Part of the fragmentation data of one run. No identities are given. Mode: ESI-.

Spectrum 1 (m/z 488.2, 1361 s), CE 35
164.1 (21), 174.1 (5), 178.8 (4), 186.1 (12), 206.1 (4), 228.2 (5), 236.1 (31), 246.1 (6), 248.1 (6), 260.2 (6), 290.2 (13), 308.1 (100), 398.3 (8), 470.4 (5)

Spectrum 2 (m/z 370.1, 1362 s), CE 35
323.1 (24), 324.1 (100)

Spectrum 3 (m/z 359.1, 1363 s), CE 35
143.0 (12), 178.9 (100), 223.1 (21), 227.1 (13), 239.1 (18), 243.4 (11), 244.2 (25), 262.3 (11), 269.0 (34), 299.1 (16), 313.1 (51), 315.1 (37), 323.1 (38), 341.2 (29)

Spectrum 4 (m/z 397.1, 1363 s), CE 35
323.1 (100), 351.1 (54), 369.1 (5), 379.2 (4)

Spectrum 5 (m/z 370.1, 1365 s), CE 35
323.2 (30), 324.2 (100)

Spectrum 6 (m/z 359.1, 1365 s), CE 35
153.0 (19), 179.0 (100), 196.9 (12), 223.0 (9), 243.1 (10), 244.3 (12), 281.2 (14), 294.8 (9), 295.8 (9), 313.2 (21), 315.2 (25), 323.1 (25), 341.2 (21), 342.2 (12)

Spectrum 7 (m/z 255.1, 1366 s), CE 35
74.9 (22), 113.1 (3), 143.0 (4), 161.0 (5), 179.0 (100), 193.1 (2), 211.0 (3), 237.1 (3)

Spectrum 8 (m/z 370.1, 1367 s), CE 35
323.1 (15), 324.1 (100)

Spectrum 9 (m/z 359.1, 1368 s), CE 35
125.1 (16), 161.1 (15), 179.0 (100), 212.9 (17), 223.0 (49), 239.1 (13), 243.2 (12), 255.2 (11), 269.2 (13), 313.1 (72), 314.4 (26), 315.3 (19), 323.1 (13), 339.1 (13)

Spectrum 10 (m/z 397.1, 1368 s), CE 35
235.0 (3), 323.1 (100), 351.0 (66), 369.1 (8), 379.1 (3)

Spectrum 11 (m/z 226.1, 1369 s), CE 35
179.0 (28), 180.0 (100), 181.6 (3)

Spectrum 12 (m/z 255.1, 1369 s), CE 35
75.0 (17), 119.1 (3), 161.0 (4), 179.0 (100), 209.1 (3), 211.0 (3), 237.1 (3)

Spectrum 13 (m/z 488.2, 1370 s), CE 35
147.0 (7), 164.0 (22), 179.0 (8), 186.1 (17), 222.1 (4), 228.1 (4), 236.1 (34), 246.0 (11), 248.2 (6), 290.1 (5), 308.2 (100), 372.0 (6), 398.1 (12), 470.4 (9)

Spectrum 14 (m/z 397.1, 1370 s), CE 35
161.0 (2), 301.0 (2), 307.0 (2), 323.1 (100), 351.1 (58), 369.2 (4)

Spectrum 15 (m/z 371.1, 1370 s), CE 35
191.0 (3), 235.1 (4), 295.0 (5), 323.2 (14), 324.2 (34), 325.1 (100), 353.1 (3)

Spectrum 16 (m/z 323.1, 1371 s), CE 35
101.0 (19), 112.9 (33), 118.9 (7), 125.0 (5), 131.0 (5), 143.0 (35), 161.0 (100), 179.0 (19), 203.1 (11), 221.1 (15), 233.0 (78), 235.2 (6), 277.1 (20), 305.1 (39)

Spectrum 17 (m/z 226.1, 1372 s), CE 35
130.9 (2), 164.1 (3), 179.2 (15), 180.0 (100), 182.0 (5), 208.2 (4), 211.0 (4)

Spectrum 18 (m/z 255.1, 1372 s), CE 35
74.9 (21), 89.0 (3), 119.0 (4), 143.0 (2), 179.0 (100), 210.7 (2), 211.3 (2), 237.2 (2)

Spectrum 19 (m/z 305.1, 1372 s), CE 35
101.0 (37), 113.0 (26), 125.0 (64), 127.0 (26), 143.0 (87), 161.0 (43), 167.0 (33), 179.0 (34), 215.1 (69), 245.2 (29), 259.0 (52), 261.1 (24), 275.1 (31), 287.0 (100)

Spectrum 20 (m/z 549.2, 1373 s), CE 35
503.2 (100)

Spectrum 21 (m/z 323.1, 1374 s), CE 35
101.0 (21), 112.9 (33), 125.0 (9), 143.0 (32), 160.9 (100), 167.1 (8), 179.0 (22), 203.1 (12), 221.1 (23), 233.0 (84), 263.1 (8), 275.1 (7), 277.2 (18), 305.2 (46)

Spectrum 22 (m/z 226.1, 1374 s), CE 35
162.2 (2), 178.8 (25), 180.0 (100), 181.8 (12), 183.0 (4), 198.2 (6), 208.0 (18)

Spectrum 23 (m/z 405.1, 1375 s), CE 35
225.2 (13), 242.3 (20), 243.0 (33), 279.2 (54), 284.9 (38), 293.1 (16), 315.4 (12), 317.2 (24), 328.9 (13), 331.1 (14), 333.3 (17), 359.1 (100), 361.3 (15), 387.2 (40)

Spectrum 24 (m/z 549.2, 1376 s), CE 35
503.3 (100)

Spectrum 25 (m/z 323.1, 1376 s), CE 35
101.0 (14), 113.0 (26), 125.0 (7), 143.0 (28), 161.0 (100), 179.0 (21), 203.0 (14), 215.1 (7), 221.0 (20), 233.0 (80), 275.1 (7), 277.1 (18), 293.1 (7), 305.2 (45)

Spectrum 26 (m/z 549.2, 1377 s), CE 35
370.1 (5), 460.4 (5), 490.0 (2), 503.1 (9), 504.2 (100)

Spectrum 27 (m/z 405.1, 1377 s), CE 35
195.2 (11), 223.2 (12), 225.2 (28), 231.0 (10), 243.0 (19), 279.1 (56), 282.9 (17), 285.1 (18), 290.2 (10), 315.2 (28), 359.2 (100), 361.1 (38), 375.5 (11), 387.2 (19)

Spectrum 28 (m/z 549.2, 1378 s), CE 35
503.2 (100)

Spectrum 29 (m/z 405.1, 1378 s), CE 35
186.9 (11), 197.2 (31), 222.8 (13), 225.1 (60), 243.2 (19), 252.9 (27), 271.0 (12), 279.1 (84), 291.2 (12), 315.2 (72), 345.1 (16), 347.3 (21), 359.2 (100), 361.2 (39)

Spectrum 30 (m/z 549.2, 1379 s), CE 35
370.0 (5), 388.3 (3), 438.0 (3), 460.3 (5), 503.3 (7), 504.3 (100), 532.1 (7)

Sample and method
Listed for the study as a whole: food metagenome, blank sample
Instrument: LTQ-FT (Thermo Fisher Scientific)
This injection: organism: food metagenome; food: Honey
Study: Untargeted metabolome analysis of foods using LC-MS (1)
